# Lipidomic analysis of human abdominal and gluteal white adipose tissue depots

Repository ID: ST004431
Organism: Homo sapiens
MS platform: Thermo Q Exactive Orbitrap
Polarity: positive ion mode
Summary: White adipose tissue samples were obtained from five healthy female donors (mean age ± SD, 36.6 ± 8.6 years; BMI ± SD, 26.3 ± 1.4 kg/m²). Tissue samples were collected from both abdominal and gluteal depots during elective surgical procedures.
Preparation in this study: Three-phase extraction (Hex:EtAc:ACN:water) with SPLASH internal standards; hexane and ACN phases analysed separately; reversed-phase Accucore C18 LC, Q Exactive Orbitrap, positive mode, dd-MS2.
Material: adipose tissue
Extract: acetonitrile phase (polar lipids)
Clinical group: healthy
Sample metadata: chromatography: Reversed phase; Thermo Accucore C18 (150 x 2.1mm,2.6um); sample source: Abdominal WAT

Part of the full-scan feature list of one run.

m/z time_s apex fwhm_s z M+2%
868.8528 1958 2.8e5 8 - -
610.9159 1958 2.8e5 13 - -
799.8318 1958 2.8e5 16 - -
901.8124 1958 2.7e5 11 - -
800.8629 1958 2.7e5 13 - -
542.9287 1958 2.7e5 16 - -
813.3384 1958 2.5e5 8 - -
678.9033 1958 2.3e5 13 - -
284.3316 1958 2.1e5 16 - -
406.9534 1958 2.1e5 13 - -
991.8036 1958 2.0e5 13 - -
697.8504 1958 2.0e5 11 - -
1059.7913 1958 1.8e5 13 - -
936.8412 1958 1.7e5 11 - -
746.8910 1958 1.7e5 11 - -
261.1109 1958 1.7e5 42 - -
814.8779 1958 1.7e5 13 - -
1168.7468 1958 1.7e5 11 - -
600.8855 1958 1.6e5 13 - -
294.2410 1958 1.6e5 27 - -
457.2777 1958 1.5e5 13 - -
271.1887 1958 1.3e5 27 - -
301.1623 1958 1.2e5 21 - -
331.2098 1958 1.2e5 16 - -
1127.7792 1958 1.1e5 11 - -
623.3052 1958 1.0e5 239 - -
718.8387 1961 5.9e5 11 - -
786.8264 1961 5.2e5 11 - -
351.1000 1961 3.9e5 72 1 -
854.8132 1961 3.4e5 11 - -
922.8009 1961 3.3e5 11 - -
778.8392 1961 3.1e5 11 - -
310.9133 1961 2.7e5 11 - -
990.7881 1961 2.7e5 8 - -
255.9785 1961 2.6e5 11 - -
880.8208 1961 2.4e5 11 - -
773.8296 1961 2.4e5 11 - -
744.8460 1961 2.4e5 11 - -
259.1521 1961 2.2e5 29 - -
807.8233 1961 2.2e5 11 - -
739.8362 1961 2.0e5 11 - -
1048.7585 1961 2.0e5 11 - -
943.7974 1961 2.0e5 8 - -
257.1476 1961 1.9e5 13 - -
875.8115 1961 1.9e5 8 - -
909.8027 1961 1.9e5 11 - -
257.1367 1961 1.8e5 29 - -
705.8425 1961 1.6e5 8 - -
317.1155 1961 1.6e5 42 - -
841.8174 1961 1.6e5 11 - -
261.1313 1961 9.7e4 19 - -
527.9289 1961 9.5e4 8 - -
315.1786 1961 9.1e4 27 - -
708.8216 1963 5.3e5 13 - -
776.8087 1963 4.7e5 13 - -
272.9451 1963 4.5e5 27 - -
844.7964 1963 3.7e5 13 - -
912.7834 1963 3.3e5 13 - -
408.9205 1963 3.2e5 24 - -
340.9325 1963 2.3e5 27 - -
399.1789 1963 2.1e5 19 - -
476.9083 1963 2.1e5 27 - -
544.8955 1963 2.0e5 21 - -
680.8703 1963 1.5e5 16 - -
748.8574 1963 1.4e5 16 - -
1116.7445 1963 1.1e5 11 - -
257.1630 1963 9.0e4 24 - -
520.8335 1963 8.8e4 19 - -
255.2200 1963 8.5e4 13 - -
467.2054 1963 6.9e4 13 - -
439.1740 1963 6.8e4 13 - -
612.8826 1966 1.7e5 24 - -
816.8452 1966 1.1e5 13 - -
314.0983 1966 8.6e4 13 - -
884.8336 1966 8.4e4 13 - -
760.5871 1966 4.9e4 49 - -
292.1719 1969 1.0e5 16 - -
252.1603 1969 7.7e4 41 - -
850.7526 1969 6.6e4 11 - -
918.7415 1969 6.3e4 11 - -
252.1239 1969 5.9e4 38 - -
534.8693 1969 4.3e4 13 - -
521.8507 1969 3.0e4 11 - -
510.8161 1971 1.9e5 19 - -
442.8281 1971 1.9e5 19 - -
578.8037 1971 1.4e5 16 - -
550.8529 1971 1.2e5 19 - -
254.1395 1971 1.2e5 41 - -
646.7905 1971 1.2e5 16 - -
714.7791 1971 9.7e4 13 - -
618.8401 1971 9.3e4 16 - -
686.8274 1971 8.4e4 13 - -
782.7680 1971 7.5e4 11 - -
754.8143 1971 7.5e4 13 - -
696.8477 1971 6.2e4 21 - -
822.8017 1971 5.2e4 11 - -
764.8347 1971 4.6e4 11 - -
655.8162 1971 4.5e4 16 - -
255.0638 1971 4.4e4 24 - -
477.9102 1971 4.3e4 11 - -
647.0109 1971 4.2e4 27 - -
594.7779 1971 3.1e4 11 - -
726.8622 1971 2.4e4 11 - -
374.8403 1974 2.3e5 19 - -
414.8776 1974 1.6e5 22 1 -
482.8653 1974 1.3e5 19 - -
560.8726 1974 1.0e5 27 - -
628.8610 1974 7.5e4 24 - -
702.8051 1974 6.2e4 13 - -
664.8238 1974 6.1e4 24 - -
516.7727 1974 5.9e4 16 - -
770.7928 1974 5.7e4 11 - -
652.7483 1974 5.7e4 13 - -
624.7968 1974 5.2e4 13 - -
615.5589 1974 5.1e4 46 - -
692.7840 1974 4.5e4 11 - -
682.4327 1974 4.5e4 33 - -
708.6478 1974 4.4e4 22 - -
699.8422 1974 4.3e4 41 - -
629.4010 1974 4.2e4 22 - -
608.2210 1974 4.1e4 57 - -
637.7386 1974 3.9e4 68 - -
682.2322 1974 3.7e4 60 - -
458.8023 1974 3.6e4 16 - -
622.8964 1974 3.4e4 87 3 -
578.8704 1974 3.4e4 27 - -
700.0434 1974 3.3e4 55 - -
317.8865 1974 3.1e4 13 - -
526.7899 1974 3.1e4 11 - -
579.0376 1974 3.0e4 27 - -
647.2116 1974 2.9e4 22 - -
593.3793 1974 2.8e4 52 2 -
629.6001 1974 2.6e4 22 - -
611.7899 1974 2.3e4 24 - -
306.8526 1977 3.4e5 24 - -
284.8707 1977 2.5e5 27 - -
278.9017 1977 1.7e5 30 1 15
346.8895 1977 1.7e5 27 1 16
492.8858 1977 1.3e5 22 - -
566.8300 1977 1.0e5 22 - -
426.8026 1977 9.0e4 22 - -
634.8179 1977 8.5e4 13 - -
420.8346 1977 8.4e4 19 - -
448.7849 1977 7.1e4 19 - -
488.8223 1977 6.6e4 19 - -
556.8094 1977 5.3e4 19 - -
640.7743 1977 5.0e4 19 - -
322.8266 1977 4.4e4 24 - -
645.0767 1977 4.2e4 82 - -
708.7620 1977 4.1e4 13 - -
673.4271 1977 3.6e4 30 - -
615.7262 1977 3.5e4 79 - -
638.4066 1977 3.5e4 52 - -
586.2082 1977 3.3e4 63 - -
637.5720 1977 3.3e4 60 - -
748.7981 1977 3.3e4 14 - -
308.8485 1977 3.3e4 13 - -
390.8143 1977 3.2e4 13 - -
776.7495 1977 3.1e4 11 - -
454.9134 1977 2.8e4 11 - -
596.8439 1977 2.8e4 16 - -
440.8723 1977 2.7e4 30 - -
386.9262 1977 2.6e4 22 - -
498.8425 1979 1.4e5 24 - -
404.8206 1979 1.1e5 24 - -
504.7993 1979 8.3e4 24 - -
572.7868 1979 7.3e4 19 - -
330.8638 1979 6.2e4 30 - -
538.8794 1979 5.9e4 27 - -
690.8350 1979 4.1e4 22 - -
601.0507 1979 3.9e4 41 - -
630.4015 1979 3.9e4 114 - -
606.8669 1979 3.9e4 24 - -
717.6533 1979 3.9e4 52 - -
752.6739 1979 3.8e4 27 - -
680.8110 1979 3.7e4 16 - -
524.7726 1979 3.5e4 14 - -
460.8702 1979 3.3e4 16 - -
528.8577 1979 3.1e4 16 - -
674.8541 1979 3.1e4 19 - -
726.6593 1979 3.0e4 35 - -
494.7778 1979 2.9e4 14 - -
717.4533 1979 2.8e4 44 - -
300.8448 1979 2.8e4 25 - -
546.7541 1979 2.6e4 11 - -
646.7317 1979 2.6e4 11 - -
764.7761 1979 2.1e4 14 - -
392.8831 1979 2.0e4 11 - -
430.8548 1982 1.9e5 30 - -
262.8888 1982 1.9e5 38 - -
436.8112 1982 1.2e5 27 - -
352.8460 1982 1.2e5 27 - -
382.8384 1982 1.0e5 27 - -
544.8363 1982 6.6e4 25 - -
612.8234 1982 5.5e4 19 - -
510.7556 1982 4.3e4 22 - -
578.7433 1982 3.5e4 16 - -
404.8079 1982 3.4e4 19 - -
618.7792 1982 3.3e4 33 - -
514.8167 1982 2.8e4 16 - -
